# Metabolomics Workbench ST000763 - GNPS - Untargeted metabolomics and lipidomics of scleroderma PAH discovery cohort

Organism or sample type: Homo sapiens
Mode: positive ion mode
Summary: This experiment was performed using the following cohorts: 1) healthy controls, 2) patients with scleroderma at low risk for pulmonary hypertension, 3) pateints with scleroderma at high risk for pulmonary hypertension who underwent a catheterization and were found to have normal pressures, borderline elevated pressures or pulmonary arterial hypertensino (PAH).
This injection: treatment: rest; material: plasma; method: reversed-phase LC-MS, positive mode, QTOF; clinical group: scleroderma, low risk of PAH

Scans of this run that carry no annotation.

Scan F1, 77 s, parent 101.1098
"Mass","rel_int"
"54.0445","20"
"55.0580","527"
"56.0604","782"
"59.0633","812"
"60.0487","67"
"60.0782","19"
"83.0888","54"
"84.0901","999"

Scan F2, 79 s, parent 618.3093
"Mass","rel_int"
"104.1067","28"
"162.9459","9"
"282.0473","6"
"319.1930","46"
"439.1982","12"
"443.1792","12"
"455.1818","45"
"499.2086","32"
"502.2571","63"
"506.7249","5"
"558.2854","194"
"559.1658","17"
"616.3340","9"
"618.3081","999"

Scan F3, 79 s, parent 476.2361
"Mass","rel_int"
"89.0594","15"
"100.1136","10"
"223.0492","31"
"243.0176","32"
"334.1399","29"
"377.2072","10"
"393.2276","10"
"393.2444","41"
"419.0814","31"
"419.0973","100"
"431.1769","999"
"435.1223","478"
"435.1474","54"
"441.3406","11"
"459.2619","22"
"459.2787","108"
"476.2343","453"

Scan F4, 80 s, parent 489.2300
"Mass","rel_int"
"59.0622","307"
"105.0740","17"
"119.0768","18"
"119.0864","9"
"120.0860","16"
"231.1065","15"
"241.0666","5"
"249.1082","21"
"250.1116","26"
"416.2191","13"
"429.2352","20"
"472.2687","112"
"489.2285","999"

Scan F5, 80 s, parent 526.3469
"Mass","rel_int"
"62.0625","28"
"100.1118","35"
"104.1063","39"
"119.0860","25"
"131.0855","36"
"147.1163","27"
"173.0197","28"
"216.0600","24"
"293.2278","30"
"311.2410","51"
"337.2777","47"
"343.2820","38"
"354.2804","120"
"385.2745","999"
"423.2438","47"
"427.2187","33"
"467.2743","452"
"508.2820","611"
"509.4082","24"
"524.6248","40"

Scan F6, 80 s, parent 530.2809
"Mass","rel_int"
"59.0634","5"
"83.0844","19"
"88.0776","11"
"88.1133","11"
"95.0887","8"
"100.1127","250"
"103.0417","10"
"105.0668","5"
"119.0853","9"
"133.1024","9"
"135.1170","8"
"157.0469","7"
"157.1033","7"
"184.0704","18"
"203.1818","7"
"249.1060","14"
"263.2302","8"
"269.2257","18"
"281.2447","34"
"299.2652","7"
"309.1742","12"
"317.2696","26"
"330.2849","6"
"343.1998","15"
"389.2689","188"
"425.2254","6"
"431.1743","78"
"471.2512","10"
"479.1826","41"
"495.4007","6"
"499.7618","6"
"513.4218","13"
"520.3455","32"
"530.2827","999"

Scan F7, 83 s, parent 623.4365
"Mass","rel_int"
"59.0626","7"
"104.1082","90"
"184.0768","13"
"251.1723","17"
"323.1812","13"
"323.2004","14"
"462.1995","10"
"475.2392","9"
"503.3037","54"
"503.3821","8"
"507.2635","17"
"508.7464","11"
"519.3271","17"
"520.3343","39"
"521.3416","19"
"522.3419","15"
"523.3409","11"
"524.3181","8"
"538.2247","11"
"542.3116","28"
"558.2929","11"
"561.2787","20"
"561.2999","9"
"562.1880","69"
"563.2123","20"
"563.2708","35"
"563.3020","12"
"563.3500","87"
"563.4045","34"
"570.4305","25"
"588.4297","12"
"588.4572","12"
"606.2792","9"
"606.3123","12"
"606.3915","18"
"623.4349","999"

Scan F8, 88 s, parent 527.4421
"Mass","rel_int"
"59.0632","246"
"100.1139","18"
"104.1073","14"
"113.0968","10"
"133.0868","5"
"184.0724","58"
"219.1722","17"
"239.0949","6"
"240.0971","7"
"240.1120","6"
"313.2748","7"
"337.2760","6"
"341.1856","9"
"386.2780","8"
"409.2356","7"
"423.2495","5"
"425.1659","5"
"426.1527","6"
"427.2695","7"
"428.2982","11"
"454.2534","9"
"455.1859","9"
"467.2470","6"
"467.2721","8"
"468.2755","26"
"469.1667","6"
"478.3257","12"
"492.3628","6"
"495.3224","8"
"497.7757","20"
"502.3243","8"
"510.3229","41"
"525.6520","6"
"525.7750","6"
"527.4431","999"

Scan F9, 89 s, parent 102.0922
"Mass","rel_int"
"57.0737","13"
"58.0683","87"
"60.0476","999"
"60.0848","128"
"61.0676","34"
"72.0820","10"
"74.0985","64"
"84.0824","47"
"102.0931","536"

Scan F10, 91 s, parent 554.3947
"Mass","rel_int"
"104.1076","25"
"184.0726","170"
"478.3272","75"
"496.3388","999"
"554.3917","132"

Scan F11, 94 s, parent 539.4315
"Mass","rel_int"
"83.0850","17"
"100.1110","41"
"104.1045","22"
"111.0436","17"
"121.1009","21"
"135.0763","22"
"163.1412","17"
"205.1570","35"
"223.1680","49"
"245.2272","30"
"263.2343","18"
"275.2714","18"
"325.2488","20"
"341.2994","20"
"343.2581","35"
"348.2969","35"
"356.2839","21"
"375.2089","42"
"379.2834","76"
"391.3560","175"
"392.3571","54"
"405.2972","22"
"449.3731","17"
"457.3921","20"
"457.4365","17"
"467.3894","43"
"479.1882","18"
"485.3964","121"
"486.3846","36"
"502.3464","18"
"503.4112","320"
"504.4245","121"
"521.4180","999"
"522.3138","56"
"522.4210","130"
"539.4335","451"

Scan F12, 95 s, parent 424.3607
"Mass","rel_int"
"55.0593","11"
"57.0756","11"
"85.0253","38"
"89.0604","158"
"100.1133","47"
"109.1009","19"
"133.0858","239"
"151.0939","27"
"167.1174","19"
"177.1153","56"
"184.0709","20"
"195.1262","26"
"208.1683","37"
"239.1488","999"
"323.2209","27"
"325.1905","27"
"325.2820","193"
"365.2467","14"
"365.2744","14"
"365.2899","14"
"389.2707","22"
"389.2996","44"
"407.2552","118"
"407.3363","686"

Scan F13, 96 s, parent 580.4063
"Mass","rel_int"
"89.0589","12"
"100.1106","20"
"104.1075","14"
"105.1080","10"
"124.9994","33"
"184.0737","480"
"197.0723","15"
"211.0854","13"
"268.0672","11"
"281.1610","79"
"325.1899","16"
"325.2066","18"
"397.3419","17"
"464.2895","28"
"481.2990","14"
"497.0661","15"
"497.3352","49"
"497.3560","19"
"521.2667","15"
"522.3561","999"
"531.2700","30"
"531.2895","35"
"539.1398","15"
"545.4125","10"
"545.4356","10"
"562.3143","15"
"563.3258","97"
"563.4261","16"

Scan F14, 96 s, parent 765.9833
"Mass","rel_int"
"104.1066","32"
"313.2755","11"
"459.2468","280"
"518.3231","999"
"765.9866","181"

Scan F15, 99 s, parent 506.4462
"Mass","rel_int"
"83.0878","11"
"100.1131","160"
"104.1081","15"
"133.0865","6"
"184.0756","8"
"239.1503","20"
"363.2819","5"
"365.2651","6"
"365.2939","18"
"390.1314","12"
"405.1260","7"
"407.3342","18"
"433.1541","18"
"445.1794","6"
"446.1982","25"
"461.1886","43"
"470.4077","11"
"488.3018","9"
"488.4191","6"
"489.2258","9"
"489.3675","25"
"496.3474","7"
"504.8199","8"
"506.4420","999"

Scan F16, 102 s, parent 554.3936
"Mass","rel_int"
"104.1079","27"
"184.0736","133"
"478.3299","74"
"496.3406","999"
"554.3929","153"

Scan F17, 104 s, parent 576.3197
"Mass","rel_int"
"100.1130","101"
"117.0102","13"
"119.0867","11"
"147.0200","17"
"165.0308","30"
"183.0422","95"
"229.0024","290"
"271.0486","13"
"379.1078","95"
"417.1613","26"
"435.1709","802"
"459.2563","13"
"477.2156","881"
"516.1552","10"
"518.3232","25"
"558.4591","10"
"559.2981","59"
"576.3207","999"

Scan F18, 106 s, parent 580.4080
"Mass","rel_int"
"104.1079","24"
"184.0745","109"
"504.3467","65"
"522.3564","999"
"580.4073","153"

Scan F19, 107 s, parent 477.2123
"Mass","rel_int"
"81.0711","14"
"82.9933","14"
"117.0118","62"
"135.0286","27"
"147.0209","74"
"165.0306","128"
"183.0409","232"
"215.0856","28"
"229.0027","500"
"319.1931","156"
"359.1506","22"
"379.0957","34"
"379.1143","63"
"379.1345","23"
"417.1358","93"
"417.1657","83"
"417.1906","40"
"435.1700","999"
"447.2451","16"
"477.2156","810"

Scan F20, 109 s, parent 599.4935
"Mass","rel_int"
"59.0629","30"
"319.1962","999"
"599.4947","219"

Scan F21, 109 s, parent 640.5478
"Mass","rel_int"
"83.0885","11"
"100.1132","193"
"127.1106","8"
"281.2469","17"
"299.2569","6"
"317.2709","18"
"356.2139","7"
"541.4583","5"
"544.3422","5"
"577.4854","20"
"580.3199","9"
"580.4046","38"
"623.4494","6"
"640.5524","999"

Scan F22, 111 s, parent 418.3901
"Mass","rel_int"
"55.0572","16"
"83.0865","39"
"88.0749","23"
"88.1143","39"
"100.1132","549"
"111.0807","10"
"133.0852","8"
"151.1053","9"
"159.0825","9"
"181.1633","7"
"319.1886","126"
"345.2086","99"
"371.2198","19"
"401.2556","19"
"401.2966","15"
"401.3333","39"
"418.3918","999"

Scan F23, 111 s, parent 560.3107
"Mass","rel_int"
"86.0996","6"
"104.1086","57"
"245.2227","8"
"281.2431","20"
"282.2550","8"
"283.2590","5"
"299.2559","7"
"317.2706","11"
"318.2722","12"
"419.3068","6"
"501.2412","153"
"507.4218","11"
"525.4467","14"
"543.4545","19"
"558.5212","9"
"560.3074","999"

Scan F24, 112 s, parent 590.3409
"Mass","rel_int"
"59.0637","12"
"100.1131","72"
"147.0201","20"
"165.0305","25"
"183.0409","77"
"184.0733","23"
"229.0030","250"
"379.1082","66"
"417.1553","16"
"435.1707","999"
"473.2719","26"
"491.2328","213"
"503.2531","10"
"530.1349","12"
"530.3074","16"
"531.2751","12"
"532.3306","35"
"532.3649","10"
"590.3350","839"

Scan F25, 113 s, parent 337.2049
"Mass","rel_int"
"59.0640","78"
"84.0853","36"
"89.0611","97"
"90.0671","11"
"100.1141","39"
"112.9852","12"
"113.0423","24"
"122.9752","37"
"124.0484","13"
"133.0845","71"
"134.0900","20"
"136.9832","26"
"151.0949","291"
"152.1014","107"
"156.9741","35"
"167.0367","36"
"169.1576","29"
"170.1503","15"
"170.1687","15"
"170.9982","50"
"179.0385","11"
"181.1252","15"
"185.0104","77"
"201.0414","24"
"221.0762","17"
"223.0195","34"
"225.0420","34"
"238.1564","87"
"239.0475","35"
"241.0751","26"
"254.1371","63"
"254.1503","112"
"279.0919","220"
"319.1938","999"
"320.2845","239"
"335.1595","10"

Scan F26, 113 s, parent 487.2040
"Mass","rel_int"
"100.1108","13"
"219.0539","91"
"219.0653","16"
"319.1965","21"
"353.1234","43"
"353.1416","30"
"400.2498","11"
"416.3511","11"
"427.2939","11"
"443.3276","44"
"469.3939","11"
"487.2014","999"

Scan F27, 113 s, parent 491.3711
"Mass","rel_int"
"117.0101","33"
"147.0182","38"
"165.0316","71"
"183.0405","137"
"211.1308","21"
"215.0831","17"
"229.0016","386"
"239.1645","16"
"271.1432","12"
"379.1092","87"
"417.1590","31"
"435.1704","999"
"491.3709","166"

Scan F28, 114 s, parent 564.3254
"Mass","rel_int"
"55.0580","10"
"83.0859","18"
"100.1134","144"
"119.0858","30"
"128.0606","9"
"131.0884","11"
"133.0592","18"
"165.0380","6"
"205.1012","8"
"216.1710","18"
"220.1240","63"
"223.1494","68"
"225.0624","13"
"235.1487","444"
"237.1652","69"
"263.1028","6"
"263.1282","13"
"281.1103","15"
"283.1907","13"
"284.1820","6"
"299.1148","11"
"313.1331","87"
"331.1461","252"
"339.2520","66"
"340.2568","89"
"413.1892","41"
"427.1723","11"
"435.1840","17"
"465.2254","126"
"473.2685","8"
"491.2355","8"
"504.2670","11"
"504.3035","8"
"547.2758","51"
"547.4536","19"
"564.3237","999"

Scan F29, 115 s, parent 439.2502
"Mass","rel_int"
"107.0864","17"
"119.0885","19"
"133.0657","30"
"135.0792","30"
"159.1119","17"
"161.1296","13"
"207.1007","40"
"258.9377","13"
"263.1273","36"
"267.2904","41"
"305.1762","31"
"318.1961","11"
"319.1930","999"
"320.2006","27"
"379.2164","168"
"421.2820","16"
"422.3492","11"
"439.2438","337"

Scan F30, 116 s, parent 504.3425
"Mass","rel_int"
"104.1078","35"
"134.0661","10"
"146.9813","10"
"171.1135","7"
"172.1193","19"
"257.0556","9"
"313.1286","6"
"313.1409","9"
"314.1177","54"
"369.1823","10"
"401.2483","21"
"421.2785","15"
"445.2664","521"
"447.1800","30"
"448.1898","123"
"487.2968","16"
"504.3396","999"
